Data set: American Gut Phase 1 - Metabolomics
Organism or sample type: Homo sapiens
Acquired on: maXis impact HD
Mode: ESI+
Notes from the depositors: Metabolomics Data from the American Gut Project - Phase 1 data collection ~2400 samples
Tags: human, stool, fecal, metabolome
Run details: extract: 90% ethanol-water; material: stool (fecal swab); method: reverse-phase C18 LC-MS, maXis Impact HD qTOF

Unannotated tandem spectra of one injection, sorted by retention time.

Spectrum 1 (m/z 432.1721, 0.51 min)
very strong (above 50% of base peak) at m/z 189.0853.
medium (5-20%) at m/z 86.0577,102.0565,145.0601,173.0566,190.0868,209.0908,244.0951,245.0552,260.1273,432.1697.
weak (below 5%) at m/z 90.0522,131.0504,132.1027,169.0932,185.0950,205.0154,205.0704,227.1079,261.0939,284.0218,299.0905,322.0493,331.1786,345.0466,380.1483,417.1942,430.1996.

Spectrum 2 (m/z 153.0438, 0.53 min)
very strong (above 50% of base peak) at m/z 88.9505,126.9684,136.0128.
strong (20-50%) at m/z 83.0835,85.0834,121.0293,125.0029.

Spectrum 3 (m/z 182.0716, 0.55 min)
very strong (above 50% of base peak) at m/z 136.0751,165.0550.
medium (5-20%) at m/z 119.0488,123.0436,147.0434.
weak (below 5%) at m/z 91.0532,93.0498,97.9697,113.9650,121.0587,137.0823,141.9581,159.9709,166.0604.

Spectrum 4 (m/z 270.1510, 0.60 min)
very strong (above 50% of base peak) at m/z 211.1078.
medium (5-20%) at m/z 137.0464,141.0675,165.1003,183.1126,210.1272,212.1112.
weak (below 5%) at m/z 89.0590,115.0571,116.0678,138.0504,142.0643,148.0764,148.0970,180.1159,185.1049,201.2025,226.0884,235.1026,244.9849,247.1379,253.1295,254.1441.

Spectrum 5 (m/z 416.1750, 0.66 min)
very strong (above 50% of base peak) at m/z 244.1294,416.1761.
medium (5-20%) at m/z 115.0886,143.1127,147.0741,154.0889,185.0951,209.0971,216.0546,228.0582,231.0909,245.1172,247.0689,252.0740,255.1306,274.1027,275.0345,284.0934,287.1477,298.0505,301.1459,315.0984,340.0454,380.1470,388.1833,398.9583,399.1327,414.2067.

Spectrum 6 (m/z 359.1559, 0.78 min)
very strong (above 50% of base peak) at m/z 187.1070.
strong (20-50%) at m/z 359.1564.
medium (5-20%) at m/z 145.0621,188.1166,225.1032,252.0947,307.1020,341.1507,357.1645.
weak (below 5%) at m/z 127.0817,154.1111,167.0305,172.9890,224.1052,224.9982,227.1246,229.1198,243.0608,256.9939,267.2745,270.1116,277.0956,299.0097,302.9774,303.1848,313.1481,323.1386,347.1814.

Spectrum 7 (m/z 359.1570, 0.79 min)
very strong (above 50% of base peak) at m/z 187.1084.
strong (20-50%) at m/z 359.1564.
medium (5-20%) at m/z 127.0857,224.1010,241.0570,275.1561,303.1841,313.1434,341.1499.
weak (below 5%) at m/z 86.0942,98.0661,112.9683,117.0503,152.0806,155.0807,160.0795,165.1615,173.0532,185.0495,186.0698,187.0258,265.0075,270.1131,323.1491,341.0957,357.0998,357.1431,357.2449.

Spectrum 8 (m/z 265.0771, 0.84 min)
very strong (above 50% of base peak) at m/z 246.1308,265.0789.
strong (20-50%) at m/z 200.1262,228.1245.
medium (5-20%) at m/z 86.0908,108.1194,114.0326,132.0627,133.0320,149.0956,164.1068,169.0055,171.0902,182.1178,183.8319,198.0976,198.1205,211.0260,218.1393,244.9047,247.1312,248.1353.
weak (below 5%) at m/z 104.0530,126.0555,130.1098,132.0990,147.0601,218.0908.

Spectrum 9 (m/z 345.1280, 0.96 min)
very strong (above 50% of base peak) at m/z 152.0703.
medium (5-20%) at m/z 97.0644,139.0241,153.0745,159.0740,169.0966,173.0529,187.1043,187.1423,188.0118,208.0325,219.0188,227.0352,254.0266,268.0679,268.9028,272.0990,273.1239,275.1592,299.1992,299.9729,319.1954.
weak (below 5%) at m/z 213.0554,251.8301,307.0652,334.1226.

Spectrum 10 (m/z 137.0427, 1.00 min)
very strong (above 50% of base peak) at m/z 137.0439.
medium (5-20%) at m/z 91.0539,118.9396.

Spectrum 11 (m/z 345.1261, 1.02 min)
very strong (above 50% of base peak) at m/z 152.0694.
medium (5-20%) at m/z 85.0261,99.0806,113.0257,129.0971,144.9979,153.0767,158.0924,171.0573,172.1148,185.0864,186.1253,190.0197,207.0850,215.0735,217.1256,258.0092,258.8582,260.9293,275.1605,280.1185,282.1443,283.2692,284.2573,303.1472,305.9978,319.1998,328.1240.

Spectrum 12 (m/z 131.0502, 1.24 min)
very strong (above 50% of base peak) at m/z 84.9585.
strong (20-50%) at m/z 103.0530.
medium (5-20%) at m/z 86.0955,88.9500,97.0098,102.9719,104.0082,118.9721,120.9791.

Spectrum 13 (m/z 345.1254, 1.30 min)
very strong (above 50% of base peak) at m/z 152.0714.
medium (5-20%) at m/z 110.0566,113.0220,136.0789,153.0729,202.0370,207.0799,219.1094,248.0925,273.1697,283.2701,287.9719,293.1736,302.0039,306.0063,315.1853,317.0468,324.0983.
weak (below 5%) at m/z 343.0587.

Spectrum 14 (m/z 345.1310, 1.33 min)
very strong (above 50% of base peak) at m/z 152.0705.
medium (5-20%) at m/z 116.0714,126.0540,140.0658,153.0750,154.0805,170.9793,176.0596,208.0287,230.8260,239.1362,253.1767,254.1669,276.1492,285.2858,328.1112.

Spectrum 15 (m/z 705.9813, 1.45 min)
very strong (above 50% of base peak) at m/z 644.0066.
strong (20-50%) at m/z 705.9775.
medium (5-20%) at m/z 148.0598,233.0981,285.1789,320.9244,335.1039,361.1046,371.1576,386.9447,393.9674,415.1036,448.0021,493.0461,562.0062,602.0259,622.0185,636.3137,641.2366,644.0820,645.0117,647.1628,656.1777,681.0386.
weak (below 5%) at m/z 455.9881,507.1799,515.1824,533.1034.

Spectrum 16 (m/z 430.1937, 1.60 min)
very strong (above 50% of base peak) at m/z 187.1107,430.1909.
strong (20-50%) at m/z 244.1269.
medium (5-20%) at m/z 156.0892,167.0805,181.0568,206.0107,223.1010,245.1358,257.1367,291.9983,302.8952,314.1429,329.0799,339.2186,347.0138,379.9365,384.1816,387.0920,395.1453,405.1021,412.1813,427.3085,428.1736.
weak (below 5%) at m/z 155.0794,271.1992,320.0447,377.1448.

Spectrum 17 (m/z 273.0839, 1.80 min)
very strong (above 50% of base peak) at m/z 140.0166.
strong (20-50%) at m/z 142.0117,182.0255,209.0462,225.0696.
medium (5-20%) at m/z 86.0969,116.0666,121.0087,141.0115,166.0307,183.0332,183.1690,189.1631,197.0893,208.0406,210.0456,226.0723,251.0264,254.0520,256.0243,256.2349,271.0753,271.2815.
weak (below 5%) at m/z 154.0826,168.0307,184.0237,192.0243,230.1381.

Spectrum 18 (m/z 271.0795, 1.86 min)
very strong (above 50% of base peak) at m/z 140.0165,182.0268.
strong (20-50%) at m/z 208.0428,225.0669,254.0467.
medium (5-20%) at m/z 166.0323,183.0276,209.0472.
weak (below 5%) at m/z 141.0155,149.0044,184.0241,210.0371,226.0734,229.2159,253.0631.

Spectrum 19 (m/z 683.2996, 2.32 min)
very strong (above 50% of base peak) at m/z 511.2572,683.3003.
strong (20-50%) at m/z 414.1973.
medium (5-20%) at m/z 142.0565,145.0641,155.0829,156.0670,171.0798,200.0497,224.1060,244.1286,264.1007,268.1385,284.1010,337.1596,339.1685,340.0676,380.9679,381.1348,405.9822,408.0719,422.1686,454.9980,470.5612,475.9930,512.2529,622.0395,681.2376.

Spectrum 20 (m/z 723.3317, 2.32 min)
very strong (above 50% of base peak) at m/z 723.3315.
strong (20-50%) at m/z 553.2588,554.2567.
medium (5-20%) at m/z 155.0826,166.0533,171.0782,189.0897,199.0716,286.1317,287.1470,413.1117,438.1953,440.1728,456.2032,457.2072,507.2556,524.2260,535.2562,652.2202,658.2732,711.4617,720.3005.
weak (below 5%) at m/z 226.0670,268.1364,335.1821,422.0926,531.1922,706.3166.

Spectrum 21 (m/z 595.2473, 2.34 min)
very strong (above 50% of base peak) at m/z 235.0821,595.2498.
strong (20-50%) at m/z 292.1043,377.1913.
medium (5-20%) at m/z 189.0789,190.0628,217.0724,236.0847,263.0912,269.1611,286.1426,349.0905,378.1957,405.1907,511.2070,512.2092,538.2195,577.2373.
weak (below 5%) at m/z 145.0612,169.0984,207.0907,212.1254,222.1313,264.1152,294.1147,520.2102,521.2157,578.2502.

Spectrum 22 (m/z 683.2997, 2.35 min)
very strong (above 50% of base peak) at m/z 683.3003.
strong (20-50%) at m/z 511.2512.
medium (5-20%) at m/z 244.1301,414.1963,512.2599.
weak (below 5%) at m/z 127.0463,141.1000,155.0833,171.0765,185.0567,211.1092,224.1049,226.1199,245.1312,252.1003,268.1259,270.1083,301.1503,339.1679,373.1663,383.1467,415.2012,422.1654,440.1770,568.2675,590.2657,681.2512,681.3239.

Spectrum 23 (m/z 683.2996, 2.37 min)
very strong (above 50% of base peak) at m/z 511.2517,683.3009.
strong (20-50%) at m/z 244.1291.
medium (5-20%) at m/z 127.0863,155.0843,169.0959,171.0759,188.0678,224.1042,229.1211,252.0966,268.1302,269.1300,373.1591,383.1525,397.1840,414.2089,440.1800,493.2429,512.2577,513.2446,681.3284.
weak (below 5%) at m/z 226.1166,301.1422,319.1379,382.1724,394.9818,512.1711.

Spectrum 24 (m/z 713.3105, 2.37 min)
very strong (above 50% of base peak) at m/z 713.3145.
strong (20-50%) at m/z 454.2302.
medium (5-20%) at m/z 185.0542,187.1071,242.0787,244.1206,260.0858,268.1310,357.1482,357.1773,455.2365,509.2112,511.2485,598.2833,711.2495.
weak (below 5%) at m/z 155.0826,167.0852,213.0871,255.1318,269.1301,339.1332,358.1810,383.1945,470.1901,481.2018,512.2568,527.2061,600.7590.

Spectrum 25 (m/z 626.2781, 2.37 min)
very strong (above 50% of base peak) at m/z 623.0304,626.2777.
strong (20-50%) at m/z 624.0363.
medium (5-20%) at m/z 187.1091,245.9366,357.1733,454.2310,541.0128,622.0295.
weak (below 5%) at m/z 125.9905,155.0818,244.1272,247.9344,267.9398,268.1390,269.9331,270.1061,274.9344,286.1403,289.9367,291.9385,292.9219,354.9495,393.9717,440.1789,455.2332,478.9932,540.0089.

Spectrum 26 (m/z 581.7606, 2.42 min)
very strong (above 50% of base peak) at m/z 189.0884,440.1842,581.7596.
strong (20-50%) at m/z 286.1413,439.1923,487.7187,488.2198.
medium (5-20%) at m/z 155.0818,188.0988,222.0863,269.1359,287.1433,310.1501,343.1556,384.1960,438.2028,439.6949,440.7249,441.1811,442.2023,543.5110,544.2440,544.7406,553.2292,553.2657,554.2594,573.8672,578.2242.

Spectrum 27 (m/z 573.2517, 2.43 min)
very strong (above 50% of base peak) at m/z 573.2520.
medium (5-20%) at m/z 127.0857,155.0806,169.1339,173.0927,197.1319,217.0855,226.1516,254.1510,255.1553,272.1585,329.1823,498.2225.
weak (below 5%) at m/z 128.0896,145.0989,155.0553,156.0859,189.0906,199.0716,209.0968,218.0874,244.1297,301.1491,302.1359,399.1529,480.2125,490.7258,570.2505.

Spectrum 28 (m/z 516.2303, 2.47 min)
very strong (above 50% of base peak) at m/z 215.1396,516.2329.
strong (20-50%) at m/z 127.0875,155.0809,272.1616.
medium (5-20%) at m/z 187.1094,189.0867,199.0722,216.1429,217.0828,245.0791,273.1589,302.0999,401.2059,498.2119,513.2498.
weak (below 5%) at m/z 244.1345,254.1451,258.1193,267.0092,310.0291,343.2151,371.1776,373.1688,425.1991,430.2216,471.2165,480.2168.

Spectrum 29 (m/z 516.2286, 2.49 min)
very strong (above 50% of base peak) at m/z 215.1398,516.2292.
strong (20-50%) at m/z 155.0815,272.1617.
medium (5-20%) at m/z 127.0864,169.1104,199.0686,205.0073,217.0852,245.0763,269.1403,273.1701,341.1502,439.2067,481.0999,511.2112.
weak (below 5%) at m/z 91.0608,129.0930,145.0511,210.1020,226.1633,228.1012,238.1160,244.0907,247.1339,253.0884,368.6613,506.7331.

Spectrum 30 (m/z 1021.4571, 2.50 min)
very strong (above 50% of base peak) at m/z 1021.4567.
strong (20-50%) at m/z 511.2493,778.3834.
medium (5-20%) at m/z 155.0799,268.1297,300.1254,325.1484,341.1289,438.1924,440.1960,454.2162,495.2207,512.2563,553.2147,590.2543,608.2554,703.3270,835.3952,836.3916,906.4189,1004.4271.
weak (below 5%) at m/z 228.1067,228.1335,339.1857,392.6552,690.1151,781.3702,915.3959.

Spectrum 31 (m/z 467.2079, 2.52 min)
very strong (above 50% of base peak) at m/z 467.2102.
strong (20-50%) at m/z 305.1584.
medium (5-20%) at m/z 284.1790,451.1924,465.1436.
weak (below 5%) at m/z 155.0805,170.0327,186.0563,189.0837,236.1193,239.0875,243.1143,260.1178,269.1340,271.0696,293.0708,306.1772,307.1555,373.1414,375.2065,408.6692,409.6630,435.0852,444.6947,445.2479,450.7921,452.1899,457.6621.

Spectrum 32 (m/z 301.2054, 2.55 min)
very strong (above 50% of base peak) at m/z 283.1751.
strong (20-50%) at m/z 89.0589,133.0857.
medium (5-20%) at m/z 177.1125,284.1781.
weak (below 5%) at m/z 195.1193,221.1402,239.1491,285.1791.

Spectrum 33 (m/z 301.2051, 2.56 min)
very strong (above 50% of base peak) at m/z 283.1750.
strong (20-50%) at m/z 89.0589,133.0853.
medium (5-20%) at m/z 177.1117,284.1783.
weak (below 5%) at m/z 195.1221,239.1490.

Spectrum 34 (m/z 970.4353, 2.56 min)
very strong (above 50% of base peak) at m/z 204.0867,231.0969,344.1809,366.1400,459.2498,824.3781,970.4307.
strong (20-50%) at m/z 186.0762,229.1537,512.1965,662.3293.
medium (5-20%) at m/z 126.0578,138.0559,168.0670,187.0858,203.1046,205.0912,344.2183,345.1796,350.1418,367.1383,460.2522,513.2082,547.2645,709.3083,825.3845,826.4016,855.3718.

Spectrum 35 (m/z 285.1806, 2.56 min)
very strong (above 50% of base peak) at m/z 89.0591,133.0851.
strong (20-50%) at m/z 177.1116,283.1753.
medium (5-20%) at m/z 90.0625,134.0892,178.1152,285.1772.
weak (below 5%) at m/z 91.0627,107.0688,135.0945,161.0812,195.1217,196.1220,221.1380,239.1540,267.1440.

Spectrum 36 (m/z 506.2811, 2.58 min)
very strong (above 50% of base peak) at m/z 327.2022.
strong (20-50%) at m/z 506.2799.
medium (5-20%) at m/z 89.0585,133.0680,133.0878,177.1130,328.2031,329.2028,349.1801,365.1397,431.6588.
weak (below 5%) at m/z 111.0467,151.0894,177.0878,248.0814,264.0641,284.0536,327.0008,331.6510,349.1329,358.2057,459.1604,464.4375,470.2143,472.1809,491.2258,494.1865,504.6968.

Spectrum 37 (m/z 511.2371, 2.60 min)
very strong (above 50% of base peak) at m/z 511.2376.
strong (20-50%) at m/z 349.1822.
weak (below 5%) at m/z 125.0001,127.0276,154.9857,169.0225,173.0319,189.0837,200.0876,204.0831,213.0582,251.7312,253.0154,260.0801,262.0156,268.0971,300.1192,329.2109,350.1913,374.0119,375.2243,423.1524,478.0742,481.7587,494.2313,495.2166,496.2324,509.1583.

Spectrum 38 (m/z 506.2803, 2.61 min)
very strong (above 50% of base peak) at m/z 327.2014.
strong (20-50%) at m/z 133.0846,506.2818.
medium (5-20%) at m/z 89.0597,177.1167,328.2076,329.2111,349.1829.
weak (below 5%) at m/z 85.0279,87.0447,132.0637,198.0590,200.1428,224.9778,236.2329,303.0895,309.2014,324.0792,328.1153,341.1703,351.1421,356.0713,373.1812,419.1996,423.1793,431.6625,432.6544,457.4417.

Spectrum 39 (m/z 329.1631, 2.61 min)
very strong (above 50% of base peak) at m/z 103.0384,265.1271.
strong (20-50%) at m/z 191.0923,311.1332.
medium (5-20%) at m/z 133.0845,147.0651,163.0950,209.1014,235.1173,266.1311,312.1418.
weak (below 5%) at m/z 87.0450,89.0599,103.0740,104.0442,119.0709,131.0718,192.0926,253.1259,275.1090,282.1835.

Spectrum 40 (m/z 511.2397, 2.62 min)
very strong (above 50% of base peak) at m/z 511.2374.
medium (5-20%) at m/z 349.1811,495.2206.
weak (below 5%) at m/z 89.0609,124.9981,169.0236,177.1152,189.0359,204.0760,214.1062,255.1206,257.0806,290.0587,308.3099,325.1169,331.1615,338.1933,350.1891,360.1557,437.2371,466.0958,483.4608,491.1699,493.1360,496.1567,496.2224,497.2286,509.1672.

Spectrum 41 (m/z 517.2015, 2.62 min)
very strong (above 50% of base peak) at m/z 517.2021.
strong (20-50%) at m/z 437.2377.
medium (5-20%) at m/z 341.1882,419.2266,438.2340,499.1847.
weak (below 5%) at m/z 105.0460,133.0877,169.0548,319.0377,320.6534,327.1999,331.1730,349.1906,371.2041,393.2130,405.4382,419.2617,437.1505,455.1690,496.7438,497.2459,498.2380,500.1871,509.2202,510.7001,514.2301,514.2703.

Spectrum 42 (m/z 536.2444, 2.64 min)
very strong (above 50% of base peak) at m/z 536.2462.
strong (20-50%) at m/z 437.2375,533.1661.
medium (5-20%) at m/z 89.0581,91.0782,116.0742,125.0010,133.0849,168.0741,169.0249,177.0596,189.0465,255.0262,270.1485,301.1098,306.1661,329.1599,350.1174,359.1753,363.1705,371.2394,378.1537,396.1465,451.0798,490.2056,491.2454,495.2191,533.2372.

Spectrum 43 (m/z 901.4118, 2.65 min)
very strong (above 50% of base peak) at m/z 415.2518.
medium (5-20%) at m/z 89.0589,133.0871,177.1136,221.1414,416.2582,577.2997.
weak (below 5%) at m/z 90.0665,253.1824,255.0669,317.1656,347.0610,365.1600,368.1344,414.5049,417.2541,423.0918,459.2628,491.2592,535.2577,594.2747,619.2496,631.7234,632.6251,668.5878,717.2819,863.2153,892.2089.

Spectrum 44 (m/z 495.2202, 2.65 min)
very strong (above 50% of base peak) at m/z 495.2208.
medium (5-20%) at m/z 102.0567,119.0491,127.0393,133.0856,156.0771,173.0560,183.0830,265.1258,268.1668,277.1805,278.0793,292.1199,346.1270,347.0549,356.1293,362.1723,363.1295,364.1611,370.1727,397.1660,421.2349,456.1846,460.1386,476.2497,479.1141,481.2513,490.2881.

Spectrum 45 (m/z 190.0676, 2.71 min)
very strong (above 50% of base peak) at m/z 190.0681.
strong (20-50%) at m/z 161.0646.
medium (5-20%) at m/z 126.0448,139.0525.
weak (below 5%) at m/z 100.0225,100.9946,113.0347,127.0079,130.0454,132.0616,133.0110,135.0489,137.0372,138.0518,140.0550,145.0151,148.0553,151.0320,163.0273,167.9563,169.0551.

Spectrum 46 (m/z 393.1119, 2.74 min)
very strong (above 50% of base peak) at m/z 393.1115.
medium (5-20%) at m/z 203.0650,247.0875,335.1015.
weak (below 5%) at m/z 84.0813,86.0936,116.0674,132.9930,145.0201,153.0562,177.0066,181.0605,221.0696,227.2060,233.0702,240.1365,250.1571,265.1001,290.9395,291.0743,292.1522,295.0161,298.2990,328.1712,350.8454,362.1153,365.1783,391.1912.

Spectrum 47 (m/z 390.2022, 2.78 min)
very strong (above 50% of base peak) at m/z 371.2280.
strong (20-50%) at m/z 89.0592,133.0856,205.0913,372.2312.
medium (5-20%) at m/z 177.1118,221.1380,388.2542.
weak (below 5%) at m/z 90.0625,134.0891,265.1645,283.1747,327.2005,373.2334.

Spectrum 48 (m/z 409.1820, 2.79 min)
very strong (above 50% of base peak) at m/z 409.1841.
medium (5-20%) at m/z 407.1895.
weak (below 5%) at m/z 106.0633,114.0571,136.0761,145.0509,163.0298,171.9970,173.0524,181.0325,189.0408,207.0533,207.1221,213.0739,235.0971,240.1190,249.1134,251.0518,251.0983,279.0979,295.1047,319.1139,323.1695,349.1901,365.1477,371.1917,405.3217,407.1139.

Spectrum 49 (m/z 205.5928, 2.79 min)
very strong (above 50% of base peak) at m/z 161.0648,183.0781.
strong (20-50%) at m/z 139.0515.
medium (5-20%) at m/z 126.0409,145.0168,148.0565,162.0670,163.0282,181.0360,184.0767,189.0437,190.0436.
weak (below 5%) at m/z 93.9207,100.9919,112.9916,113.0344,119.0011,137.0050,138.0275,146.0214,160.0519,161.0051,171.0350,174.0730.

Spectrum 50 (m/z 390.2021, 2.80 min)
very strong (above 50% of base peak) at m/z 371.2278.
strong (20-50%) at m/z 89.0594,133.0856,372.2318.
medium (5-20%) at m/z 177.1121,205.0917,388.2545.
weak (below 5%) at m/z 134.0885,178.1153,221.1384,265.1646,283.1745,327.2012,373.2329.

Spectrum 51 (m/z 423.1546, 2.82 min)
very strong (above 50% of base peak) at m/z 421.1677.
strong (20-50%) at m/z 423.1570.
medium (5-20%) at m/z 363.1629.
weak (below 5%) at m/z 207.0546,233.0717,305.1589,321.1203,364.1643.
